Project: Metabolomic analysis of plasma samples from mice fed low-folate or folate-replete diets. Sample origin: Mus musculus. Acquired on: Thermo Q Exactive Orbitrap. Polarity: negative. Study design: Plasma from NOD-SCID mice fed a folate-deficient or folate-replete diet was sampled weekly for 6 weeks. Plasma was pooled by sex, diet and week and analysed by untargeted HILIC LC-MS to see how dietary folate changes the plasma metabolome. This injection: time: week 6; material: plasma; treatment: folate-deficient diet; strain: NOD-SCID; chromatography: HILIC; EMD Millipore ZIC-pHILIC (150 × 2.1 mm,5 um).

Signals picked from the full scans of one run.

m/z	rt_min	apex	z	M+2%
227.065	9.25	2.0e5	-	-
534.160	9.25	1.2e5	-	-
213.050	9.25	1.1e5	-	-
265.148	9.25	9.3e4	-	-
703.211	9.25	8.7e4	-	-
231.099	9.25	8.5e4	-	-
332.115	9.25	8.0e4	-	-
159.078	9.25	7.5e4	-	-
261.150	9.25	6.4e4	-	-
384.120	9.25	6.2e4	-	-
887.564	9.25	6.0e4	-	-
238.128	9.25	5.4e4	-	-
367.082	9.27	3.5e5	-	-
238.987	9.27	2.7e5	-	-
288.076	9.27	2.4e5	-	-
333.112	9.27	2.4e5	-	-
187.109	9.27	2.2e5	-	-
145.017	9.27	1.6e5	-	-
329.125	9.27	1.2e5	-	-
494.168	9.27	9.7e4	-	-
548.060	9.27	9.3e4	-	-
249.150	9.27	6.8e4	-	-
145.082	9.27	6.8e4	-	-
280.926	9.27	5.8e4	-	-
232.083	9.27	5.7e4	-	-
126.056	9.27	4.2e4	-	-
481.165	9.29	4.2e5	-	-
360.012	9.29	3.6e5	-	-
203.021	9.29	2.8e5	-	-
108.013	9.29	2.3e5	-	-
379.070	9.29	2.2e5	-	-
329.088	9.29	2.1e5	-	-
261.055	9.29	1.7e5	-	-
403.104	9.29	1.7e5	-	-
549.057	9.29	1.4e5	-	-
385.093	9.29	1.4e5	-	-
276.064	9.29	1.2e5	-	-
205.018	9.29	9.8e4	-	-
297.048	9.29	9.1e4	-	-
157.087	9.29	8.8e4	-	-
503.147	9.29	8.7e4	-	-
165.092	9.29	7.9e4	-	-
201.077	9.29	6.1e4	-	-
315.102	9.29	6.1e4	-	-
523.060	9.29	5.9e4	-	-
84.046	9.29	5.6e4	-	-
371.073	9.29	5.2e4	-	-
109.041	9.31	4.3e5	-	-
321.081	9.31	3.8e5	1	-
356.150	9.31	3.5e5	1	-
495.164	9.31	3.2e5	1	-
125.036	9.31	2.7e5	-	-
459.170	9.31	2.3e5	1	-
79.957	9.31	1.9e5	-	-
281.028	9.31	1.5e5	-	-
188.104	9.31	1.4e5	-	-
514.103	9.31	1.2e5	-	-
438.985	9.31	1.1e5	-	-
649.217	9.31	8.7e4	-	-
183.018	9.31	8.6e4	-	-
524.202	9.31	8.0e4	-	-
181.966	9.31	7.7e4	-	-
135.045	9.31	7.3e4	-	-
397.081	9.31	6.1e4	-	-
161.010	9.31	5.9e4	-	-
88.004	9.31	5.9e4	-	-
159.067	9.31	5.8e4	-	-
82.030	9.31	5.4e4	-	-
432.130	9.33	3.8e5	1	-
458.126	9.33	3.0e5	-	-
460.110	9.33	3.0e5	-	-
319.028	9.33	2.7e5	-	-
492.121	9.33	2.1e5	-	-
259.013	9.33	2.1e5	-	-
438.116	9.33	1.4e5	-	-
628.163	9.33	1.0e5	-	-
457.130	9.33	9.5e4	-	-
95.976	9.33	9.4e4	-	-
291.132	9.33	8.4e4	-	-
378.074	9.33	7.7e4	-	-
242.052	9.33	6.6e4	-	-
101.072	9.33	6.4e4	-	-
365.091	9.33	4.3e4	-	-
335.096	9.35	4.0e5	-	-
308.033	9.35	1.6e5	-	-
529.159	9.35	1.4e5	-	-
337.090	9.35	9.6e4	-	-
364.038	9.35	8.5e4	-	-
607.107	9.35	7.3e4	-	-
127.040	9.35	7.1e4	-	-
307.068	9.35	5.3e4	-	-
170.119	9.35	4.7e4	-	-
142.999	9.37	3.2e5	-	-
173.010	9.37	2.4e5	-	-
439.056	9.37	2.0e5	-	-
847.596	9.37	1.6e5	-	-
123.970	9.37	1.4e5	-	-
124.000	9.37	1.3e5	-	-
319.079	9.37	1.2e5	-	-
166.018	9.37	9.4e4	-	-
586.053	9.37	8.3e4	-	-
208.986	9.37	7.9e4	-	-
187.098	9.37	4.2e4	-	-
454.093	9.37	4.0e4	-	-
418.002	9.39	2.7e5	-	-
273.000	9.39	2.4e5	-	-
124.001	9.39	2.1e5	-	-
434.125	9.39	1.3e5	-	-
140.072	9.39	1.1e5	-	-
270.077	9.39	8.4e4	-	-
116.935	9.39	8.2e4	-	-
482.092	9.39	7.9e4	-	-
123.057	9.39	6.8e4	-	-
842.562	9.39	6.7e4	-	-
377.003	9.39	6.6e4	-	-
250.145	9.39	6.2e4	-	-
158.127	9.39	5.7e4	-	-
221.183	9.39	4.1e4	-	-
286.061	9.41	3.5e5	-	-
87.045	9.41	3.3e5	-	-
417.061	9.41	8.2e4	-	-
189.077	9.41	7.3e4	-	-
145.110	9.41	7.0e4	-	-
111.020	9.41	5.9e4	-	-
298.024	9.41	5.7e4	-	-
411.984	9.41	4.8e4	-	-
486.023	9.43	2.1e5	-	-
543.017	9.43	1.8e5	-	-
114.936	9.43	1.6e5	-	-
564.999	9.43	1.2e5	-	-
95.025	9.43	7.9e4	-	-
654.175	9.43	7.6e4	-	-
185.082	9.43	6.0e4	-	-
155.072	9.43	4.7e4	-	-
398.004	9.43	4.7e4	-	-
137.105	9.43	4.1e4	-	-
846.594	9.45	2.4e5	-	-
363.075	9.45	1.7e5	-	-
300.040	9.45	1.5e5	-	-
870.593	9.45	1.1e5	-	-
408.045	9.45	9.4e4	-	-
793.049	9.45	9.0e4	-	-
396.020	9.45	8.9e4	-	-
896.082	9.45	8.2e4	-	-
537.007	9.45	6.7e4	-	-
585.127	9.45	6.5e4	-	-
523.030	9.45	6.4e4	-	-
381.086	9.45	5.4e4	-	-
126.056	9.45	5.0e4	-	-
773.064	9.45	4.9e4	-	-
106.981	9.45	4.8e4	-	-
362.078	9.45	4.6e4	-	-
876.097	9.45	4.3e4	-	-
227.093	9.45	4.0e4	-	-
165.020	9.47	4.4e5	-	-
124.013	9.47	4.2e5	-	-
218.067	9.47	2.6e5	-	-
124.015	9.47	2.5e5	-	-
624.069	9.47	2.0e5	-	-
771.069	9.47	1.8e5	-	-
749.087	9.47	1.7e5	1	38
646.051	9.47	1.4e5	-	-
461.157	9.47	1.1e5	-	-
374.038	9.47	8.2e4	-	-
668.032	9.47	7.0e4	-	-
336.142	9.47	5.4e4	-	-
144.046	9.47	4.8e4	-	-
134.047	9.47	4.3e4	-	-
113.036	9.49	4.0e5	-	-
125.005	9.49	3.2e5	-	-
257.078	9.49	2.4e5	-	-
311.110	9.49	1.7e5	-	-
396.007	9.49	1.5e5	-	-
316.035	9.49	1.5e5	-	-
272.008	9.49	1.1e5	-	-
874.102	9.49	9.6e4	-	-
591.140	9.49	8.9e4	-	-
264.161	9.49	8.8e4	-	-
259.058	9.49	8.4e4	-	-
124.023	9.49	8.3e4	-	-
485.026	9.49	6.6e4	-	-
648.077	9.49	6.4e4	-	-
363.092	9.49	5.3e4	-	-
117.056	9.49	5.0e4	-	-
690.014	9.49	5.0e4	-	-
633.179	9.49	4.9e4	-	-
161.010	9.49	4.0e4	-	-
231.088	9.49	3.8e4	-	-
521.034	9.50	3.3e5	1	-
124.044	9.50	2.2e5	-	-
115.004	9.50	1.5e5	-	-
123.972	9.50	1.3e5	-	-
473.163	9.50	1.2e5	-	-
613.123	9.50	6.6e4	-	-
184.062	9.50	5.9e4	-	-
626.065	9.50	4.5e4	-	-
815.029	9.50	4.2e4	-	-
419.997	9.50	4.1e4	-	-
239.060	9.50	3.8e4	-	-
286.978	9.52	2.1e5	-	-
